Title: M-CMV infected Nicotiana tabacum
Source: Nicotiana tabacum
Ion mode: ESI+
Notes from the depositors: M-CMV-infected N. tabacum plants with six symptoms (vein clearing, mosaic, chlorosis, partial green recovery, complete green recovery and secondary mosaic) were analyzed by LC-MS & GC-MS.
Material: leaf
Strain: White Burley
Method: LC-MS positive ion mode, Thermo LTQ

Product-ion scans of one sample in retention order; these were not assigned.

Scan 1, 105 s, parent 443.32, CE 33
strong (>30%): 281.08
medium (5-30%): 282.18
weak (<5%): 164.18 163.17

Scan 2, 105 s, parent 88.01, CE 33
strong (>30%): 87.96
weak (<5%): 70.89

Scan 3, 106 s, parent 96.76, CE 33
strong (>30%): 96.83
weak (<5%): 79.00 77.98 68.96 68.08

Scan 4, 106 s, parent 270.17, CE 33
strong (>30%): 253.02

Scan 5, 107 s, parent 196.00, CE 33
strong (>30%): 163.86
medium (5-30%): 181.70 179.10 177.02
weak (<5%): 177.94

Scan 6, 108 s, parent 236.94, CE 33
strong (>30%): 220.11 219.07 218.02 105.96
medium (5-30%): 205.09 200.39 190.14 177.13 163.12 159.04
weak (<5%): 228.42 223.03 208.01 207.11 203.92 201.26 199.61 195.17 193.11 192.23 191.07 181.12 175.59 172.18 160.16 132.01 123.14 107.02

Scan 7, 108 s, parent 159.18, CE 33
strong (>30%): 159.08
medium (5-30%): 140.92 130.96
weak (<5%): 142.07 139.91 132.04 128.07 127.11 123.12 118.09 117.09 116.02 115.00 113.98 113.03 112.10 101.98 88.02 83.95

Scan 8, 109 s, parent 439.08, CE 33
strong (>30%): 219.96
medium (5-30%): 174.01
weak (<5%): 213.20

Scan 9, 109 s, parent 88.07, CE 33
strong (>30%): 87.88
weak (<5%): 70.93

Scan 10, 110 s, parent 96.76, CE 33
strong (>30%): 96.91
weak (<5%): 68.93

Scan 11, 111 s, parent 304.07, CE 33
strong (>30%): 286.87
medium (5-30%): 199.10
weak (<5%): 285.58 272.00 270.95 251.20 228.94 185.15 182.13 180.11 111.04

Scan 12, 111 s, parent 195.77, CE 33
strong (>30%): 163.95
medium (5-30%): 181.74 177.13 163.04
weak (<5%): 179.09 178.18 138.16 133.07

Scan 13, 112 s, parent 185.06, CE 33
strong (>30%): 133.83
medium (5-30%): 168.01 166.93 166.09 110.02
weak (<5%): 157.16 156.06 153.02 152.00 149.06 139.04 138.01

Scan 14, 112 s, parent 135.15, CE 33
strong (>30%): 88.87
medium (5-30%): 135.11
weak (<5%): 116.99 115.76 106.93 87.87

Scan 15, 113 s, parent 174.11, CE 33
strong (>30%): 128.02 127.07
medium (5-30%): 126.00
weak (<5%): 156.91 155.99 155.02

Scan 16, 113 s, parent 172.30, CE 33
strong (>30%): 126.92 126.01
medium (5-30%): 155.01 125.01
weak (<5%): 155.97 154.04 123.90

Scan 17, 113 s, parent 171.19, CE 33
strong (>30%): 126.00 125.10
medium (5-30%): 124.13
weak (<5%): 155.04 154.03 153.14

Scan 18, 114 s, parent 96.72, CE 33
strong (>30%): 96.89 95.83

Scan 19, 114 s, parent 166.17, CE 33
strong (>30%): 119.97
weak (<5%): 148.99

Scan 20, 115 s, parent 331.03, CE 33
strong (>30%): 166.00
medium (5-30%): 119.96

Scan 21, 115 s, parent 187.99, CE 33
strong (>30%): 171.08 170.03 168.98 155.03
medium (5-30%): 160.94 159.02 155.86 153.09 151.97 150.96 142.03 126.88 87.86
weak (<5%): 173.99 172.18 159.99 145.11 144.11 143.16 141.14 140.02 132.91 129.09 127.99 113.98 105.88 104.90 98.99

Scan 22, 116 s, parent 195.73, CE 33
strong (>30%): 163.79
medium (5-30%): 177.05 163.03
weak (<5%): 181.83 180.94 179.03 177.99 167.09 132.98 89.01

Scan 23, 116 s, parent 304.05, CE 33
strong (>30%): 286.84
medium (5-30%): 286.20 199.12
weak (<5%): 285.32 257.21 172.07 121.99 110.95 104.93

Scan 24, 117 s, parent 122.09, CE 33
strong (>30%): 104.86
medium (5-30%): 122.01

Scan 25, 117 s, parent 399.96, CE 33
strong (>30%): 278.97 122.02
weak (<5%): 205.18 149.07

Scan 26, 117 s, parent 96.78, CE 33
strong (>30%): 96.98
weak (<5%): 68.81

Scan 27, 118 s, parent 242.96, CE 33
strong (>30%): 121.92
medium (5-30%): 225.12
weak (<5%): 224.18 197.18 196.14 104.91

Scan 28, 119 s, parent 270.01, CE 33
strong (>30%): 253.12 252.44 251.12
medium (5-30%): 241.27 238.09 237.05 233.24 224.09 122.05
weak (<5%): 270.10 260.42 256.47 255.26 241.94 238.97 223.23 222.63 213.12 210.00 209.04 208.08 204.03 167.15 150.72 141.00 91.09 88.03 84.97

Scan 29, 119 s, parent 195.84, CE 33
strong (>30%): 163.89
medium (5-30%): 178.09 177.08 163.18
weak (<5%): 181.84 181.07 179.14 151.06 150.07 132.96 121.99 88.88

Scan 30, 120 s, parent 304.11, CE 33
strong (>30%): 286.98
medium (5-30%): 286.32 199.10
weak (<5%): 294.38 285.30 182.10 121.95 110.94 105.01

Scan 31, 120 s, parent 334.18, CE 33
strong (>30%): 155.04
medium (5-30%): 316.74 136.95
weak (<5%): 315.66 180.02

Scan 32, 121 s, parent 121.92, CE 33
strong (>30%): 104.95
medium (5-30%): 121.88

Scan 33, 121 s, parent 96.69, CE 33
strong (>30%): 97.01
weak (<5%): 69.05

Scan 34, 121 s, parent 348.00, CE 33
strong (>30%): 330.83 169.01
medium (5-30%): 329.28 313.18 180.05
weak (<5%): 125.03

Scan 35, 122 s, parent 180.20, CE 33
strong (>30%): 163.15 134.00 133.01
medium (5-30%): 162.10 161.07 135.00 131.95
weak (<5%): 180.05 152.02 151.04 149.11 148.01 146.89 144.99 137.02 136.09 123.02 119.96

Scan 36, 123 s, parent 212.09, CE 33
strong (>30%): 195.06
medium (5-30%): 194.06 193.10
weak (<5%): 183.16 179.99 179.05 177.14 175.13 165.15

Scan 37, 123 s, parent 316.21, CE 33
strong (>30%): 216.06
medium (5-30%): 260.20 217.14 176.01
weak (<5%): 184.14 159.08

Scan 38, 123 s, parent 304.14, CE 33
strong (>30%): 286.92
medium (5-30%): 286.30 199.10
weak (<5%): 285.24 272.05 215.17 110.99

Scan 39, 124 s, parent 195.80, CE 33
strong (>30%): 163.89
medium (5-30%): 181.67 178.13 177.17 162.93
weak (<5%): 180.86 179.08 167.14 133.07

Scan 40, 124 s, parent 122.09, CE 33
strong (>30%): 121.98 104.83
weak (<5%): 103.01 93.01

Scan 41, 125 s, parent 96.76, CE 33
strong (>30%): 96.83
weak (<5%): 78.94 68.91

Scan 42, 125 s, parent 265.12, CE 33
strong (>30%): 248.19 177.09
medium (5-30%): 206.10 152.08 115.05 113.96 88.92
weak (<5%): 249.24 223.24 220.21 207.16 178.06 97.90

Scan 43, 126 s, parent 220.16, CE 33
strong (>30%): 202.04 89.87
medium (5-30%): 184.01
weak (<5%): 202.99 174.06 115.95 71.88

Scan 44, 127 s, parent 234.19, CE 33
strong (>30%): 216.17
medium (5-30%): 217.12
weak (<5%): 201.94 198.09 179.10 104.01

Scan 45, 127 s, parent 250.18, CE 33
strong (>30%): 83.95
weak (<5%): 81.89

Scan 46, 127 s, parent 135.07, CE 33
strong (>30%): 135.10 89.03
weak (<5%): 116.98 116.00 106.86 88.10

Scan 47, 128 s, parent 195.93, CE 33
strong (>30%): 163.94
medium (5-30%): 181.66 178.12 177.11 163.11
weak (<5%): 178.97 167.17

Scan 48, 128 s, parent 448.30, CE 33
strong (>30%): 430.30 406.29 319.24 302.16 301.23 284.23 259.21
medium (5-30%): 431.25 407.37 388.21 320.34 285.29 277.24 260.15
weak (<5%): 432.30 414.45 413.38 403.35 402.24 389.30 385.18 363.32 303.03 278.26 216.07

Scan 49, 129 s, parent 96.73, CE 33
strong (>30%): 96.99 95.96

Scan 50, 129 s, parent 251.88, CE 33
strong (>30%): 234.93
medium (5-30%): 138.99
weak (<5%): 242.83 233.24 224.25 220.07 219.13 205.95 204.87 202.18 193.26 177.03

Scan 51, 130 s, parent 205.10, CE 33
strong (>30%): 187.15 186.10
medium (5-30%): 188.09 169.93 169.10 149.02
weak (<5%): 177.09 176.09 174.10 173.02 172.01 168.12 121.02 87.03
